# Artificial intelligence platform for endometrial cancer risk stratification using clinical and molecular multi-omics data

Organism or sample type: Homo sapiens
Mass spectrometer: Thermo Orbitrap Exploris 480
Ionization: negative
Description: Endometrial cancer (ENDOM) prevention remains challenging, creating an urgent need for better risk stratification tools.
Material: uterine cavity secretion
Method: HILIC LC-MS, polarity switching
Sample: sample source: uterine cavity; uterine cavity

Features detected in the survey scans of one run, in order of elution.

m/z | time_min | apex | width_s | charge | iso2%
360.989 | 6.70 | 3.5e5 | 10 | - | -
435.696 | 6.70 | 3.1e5 | 3 | - | -
295.052 | 6.70 | 2.4e5 | 3 | - | -
441.048 | 6.71 | 1.5e6 | 5 | - | -
103.040 | 6.71 | 1.5e6 | 33 | - | -
119.017 | 6.71 | 1.4e6 | 10 | - | -
605.054 | 6.71 | 1.1e6 | 4 | 1 | -
309.068 | 6.71 | 4.7e5 | 5 | - | -
156.028 | 6.71 | 4.6e5 | 11 | - | -
166.984 | 6.71 | 3.0e5 | 7 | - | -
410.130 | 6.71 | 2.6e5 | 5 | - | -
227.065 | 6.72 | 3.3e6 | 5 | 1 | -
684.007 | 6.72 | 2.8e6 | 5 | 1 | -
236.065 | 6.72 | 2.0e6 | 6 | - | -
536.033 | 6.72 | 1.7e6 | 5 | - | -
186.038 | 6.72 | 1.5e6 | 8 | - | -
602.004 | 6.72 | 1.2e6 | 5 | - | -
258.047 | 6.72 | 1.2e6 | 7 | - | -
372.026 | 6.72 | 1.0e6 | 5 | - | -
687.057 | 6.72 | 1.0e6 | 4 | - | -
594.017 | 6.72 | 9.3e5 | 5 | - | -
454.030 | 6.72 | 8.5e5 | 5 | - | -
676.020 | 6.72 | 8.0e5 | 5 | - | -
512.014 | 6.72 | 7.9e5 | 5 | - | -
100.040 | 6.72 | 7.8e5 | 5 | - | -
520.001 | 6.72 | 7.5e5 | 5 | - | -
781.984 | 6.72 | 7.1e5 | 5 | - | -
875.024 | 6.72 | 6.9e5 | 3 | - | -
699.981 | 6.72 | 6.8e5 | 6 | - | -
618.035 | 6.72 | 6.1e5 | 5 | - | -
769.059 | 6.72 | 5.7e5 | 5 | - | -
355.995 | 6.72 | 5.6e5 | 5 | - | -
770.945 | 6.72 | 5.2e5 | 19 | - | -
858.469 | 6.72 | 4.7e5 | 3 | - | -
310.102 | 6.72 | 4.4e5 | 6 | - | -
140.033 | 6.72 | 4.4e5 | 5 | - | -
470.151 | 6.72 | 4.3e5 | 3 | - | -
806.000 | 6.72 | 4.3e5 | 6 | - | -
871.974 | 6.72 | 3.9e5 | 3 | - | -
413.053 | 6.72 | 3.6e5 | 9 | - | -
213.049 | 6.72 | 3.2e5 | 7 | - | -
141.009 | 6.73 | 3.0e6 | 5 | - | -
766.010 | 6.73 | 3.0e6 | 5 | 1 | -
373.010 | 6.73 | 2.6e6 | 17 | - | -
848.013 | 6.73 | 2.5e6 | 4 | 1 | -
742.049 | 6.73 | 1.9e6 | 4 | - | -
930.016 | 6.73 | 1.6e6 | 4 | - | -
176.044 | 6.73 | 1.6e6 | 9 | - | -
731.012 | 6.73 | 8.6e5 | 11 | - | -
805.488 | 6.73 | 7.7e5 | 4 | - | -
863.987 | 6.73 | 7.4e5 | 5 | - | -
1012.019 | 6.73 | 6.9e5 | 6 | - | -
723.483 | 6.73 | 6.7e5 | 5 | - | -
340.050 | 6.73 | 6.2e5 | 10 | - | -
437.998 | 6.73 | 6.2e5 | 7 | - | -
141.003 | 6.73 | 5.9e5 | 14 | - | -
723.997 | 6.73 | 5.7e5 | 4 | - | -
817.468 | 6.73 | 5.6e5 | 3 | - | -
764.485 | 6.73 | 5.5e5 | 4 | - | -
422.053 | 6.73 | 4.9e5 | 11 | - | -
888.004 | 6.73 | 4.4e5 | 5 | - | -
673.974 | 6.73 | 4.3e5 | 17 | - | -
846.490 | 6.73 | 4.2e5 | 5 | - | -
273.992 | 6.73 | 4.2e5 | 7 | - | -
236.999 | 6.73 | 4.1e5 | 8 | - | -
957.027 | 6.73 | 4.1e5 | 4 | - | -
1117.984 | 6.73 | 3.9e5 | 3 | - | -
993.453 | 6.73 | 3.8e5 | 5 | - | -
200.054 | 6.73 | 3.4e5 | 6 | - | -
143.024 | 6.73 | 2.4e5 | 5 | - | -
403.000 | 6.75 | 3.7e6 | 15 | 1 | -
485.003 | 6.75 | 3.2e6 | 13 | 1 | 10
303.070 | 6.75 | 3.1e6 | 13 | - | -
567.006 | 6.75 | 2.9e6 | 14 | - | -
649.009 | 6.75 | 2.0e6 | 13 | 1 | -
305.046 | 6.75 | 7.2e5 | 5 | - | -
116.972 | 6.75 | 6.7e5 | 11 | - | -
642.981 | 6.75 | 5.7e5 | 18 | - | -
682.483 | 6.75 | 5.1e5 | 4 | - | -
953.976 | 6.75 | 4.9e5 | 3 | - | -
155.032 | 6.75 | 4.7e5 | 16 | - | -
391.071 | 6.75 | 4.3e5 | 9 | - | -
860.942 | 6.75 | 3.4e5 | 18 | - | -
417.037 | 6.75 | 3.1e5 | 5 | - | -
320.997 | 6.76 | 1.5e6 | 15 | - | -
141.028 | 6.76 | 7.9e5 | 18 | - | -
524.996 | 6.76 | 7.2e5 | 12 | - | -
473.074 | 6.76 | 3.5e5 | 8 | - | -
630.960 | 6.76 | 3.0e5 | 11 | - | -
456.017 | 6.76 | 2.4e5 | 6 | - | -
246.981 | 6.77 | 3.5e6 | 21 | - | -
754.973 | 6.77 | 2.2e6 | 17 | 1 | -
590.967 | 6.77 | 1.6e6 | 18 | - | -
171.027 | 6.77 | 1.3e6 | 17 | - | -
141.007 | 6.77 | 1.3e6 | 8 | - | -
274.976 | 6.77 | 1.3e6 | 9 | - | -
411.991 | 6.77 | 1.1e6 | 18 | - | -
102.020 | 6.77 | 6.8e5 | 32 | - | -
423.112 | 6.77 | 6.1e5 | 14 | - | -
717.044 | 6.77 | 4.8e5 | 12 | - | -
